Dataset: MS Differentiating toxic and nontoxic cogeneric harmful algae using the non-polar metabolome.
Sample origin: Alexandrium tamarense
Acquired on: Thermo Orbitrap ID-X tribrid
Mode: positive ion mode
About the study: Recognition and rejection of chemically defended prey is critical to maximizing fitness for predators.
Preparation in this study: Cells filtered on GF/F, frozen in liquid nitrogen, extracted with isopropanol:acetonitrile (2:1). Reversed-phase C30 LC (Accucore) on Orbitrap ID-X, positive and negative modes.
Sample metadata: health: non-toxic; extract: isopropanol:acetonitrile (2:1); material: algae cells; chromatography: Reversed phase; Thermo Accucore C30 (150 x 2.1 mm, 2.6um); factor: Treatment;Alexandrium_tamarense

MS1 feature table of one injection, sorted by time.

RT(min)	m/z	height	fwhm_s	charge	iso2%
9.66	1018.974	7.9e5	4	1	25
9.66	939.835	5.7e5	3	1	25
9.66	978.943	5.5e5	4	1	23
9.66	992.958	4.4e5	4	1	23
9.68	960.895	4.1e6	4	1	20
9.68	1241.021	5.3e5	3	1	45
9.68	1030.974	5.1e5	4	1	24
9.68	1044.989	4.6e5	3	1	24
9.68	1129.011	4.1e5	3	1	-
9.72	279.159	1.2e6	152	-	-
9.72	922.880	4.2e5	6	1	26
9.74	1377.313	5.4e5	3	1	61
9.74	1088.958	5.3e5	3	1	45
9.75	1133.042	1.0e6	4	1	30
9.75	892.812	5.9e5	3	1	20
9.75	448.327	5.7e5	164	-	-
9.75	1334.270	5.4e5	3	1	39
9.75	1351.297	4.3e5	3	1	47
9.80	1032.989	1.4e6	3	1	25
9.80	1047.005	8.5e5	4	1	30
9.80	967.866	6.1e5	4	1	31
9.81	936.896	8.6e5	4	1	24
9.85	894.828	5.2e5	4	1	26
9.91	493.408	1.7e6	165	-	-
9.91	920.843	5.0e5	3	1	19
10.03	922.859	4.7e5	4	1	30
10.03	992.937	3.9e5	3	1	34
10.18	1301.166	5.0e5	4	1	43
10.19	226.951	4.6e5	19	-	-
10.38	480.396	4.7e5	149	-	-
10.47	479.392	3.1e6	169	-	-
11.60	413.266	3.5e6	103	-	-
11.63	414.270	9.0e5	102	-	-
11.70	393.297	5.8e5	87	1	-
11.71	301.141	1.5e6	108	-	-
11.74	1042.801	5.8e5	7	-	-
11.76	800.604	3.6e6	4	1	13
11.76	814.619	2.8e6	4	1	13
11.76	750.559	1.4e6	3	1	12
11.76	868.739	1.3e6	3	1	-
11.76	918.755	1.2e6	3	1	9
11.76	896.770	1.0e6	3	1	13
11.76	968.770	1.0e6	3	1	17
11.76	764.575	9.2e5	3	1	13
11.76	700.628	9.2e5	2	1	-
11.76	772.573	9.1e5	4	1	-
11.76	822.755	8.8e5	3	1	12
11.76	922.786	8.7e5	3	1	-
11.76	912.729	8.3e5	4	1	34
11.76	818.724	7.9e5	3	1	-
11.76	846.755	7.5e5	3	1	-
11.76	786.588	7.2e5	4	1	-
11.76	872.604	7.0e5	4	1	-
11.76	894.755	6.9e5	3	1	-
11.76	850.786	6.7e5	3	1	-
11.76	890.724	6.5e5	3	1	-
11.76	908.698	6.4e5	2	1	-
11.76	926.745	6.1e5	2	1	16
11.76	705.583	5.9e5	3	1	-
11.76	886.619	5.6e5	4	1	-
11.76	844.739	4.9e5	2	1	-
11.76	948.568	4.5e5	4	1	-
11.76	840.708	4.5e5	3	1	-
11.76	872.771	4.4e5	2	-	-
11.76	876.802	4.2e5	3	1	-
11.76	658.541	4.1e5	3	1	-
11.76	916.739	4.0e5	2	1	-
11.76	940.739	4.0e5	3	1	-
11.77	226.951	2.5e6	7	1	-
11.77	430.914	2.1e6	7	1	3
11.77	498.901	1.5e6	8	1	-
11.77	566.889	1.4e6	7	-	-
11.77	634.876	1.1e6	7	1	4
11.77	838.838	1.0e6	7	1	-
11.77	362.926	1.0e6	8	1	-
11.77	770.851	1.0e6	7	1	5
11.77	974.813	6.2e5	6	1	-
11.77	1178.775	4.0e5	6	1	-
11.78	702.864	1.0e6	7	1	6
11.78	906.826	7.0e5	7	1	-
11.78	158.964	5.3e5	6	-	-
11.78	1110.788	4.3e5	6	1	-
11.94	772.573	1.5e6	3	1	13
11.94	814.619	1.1e6	6	1	-
11.94	872.604	8.9e5	3	1	17
11.94	490.374	7.8e5	2	1	-
11.94	948.568	5.8e5	2	1	-
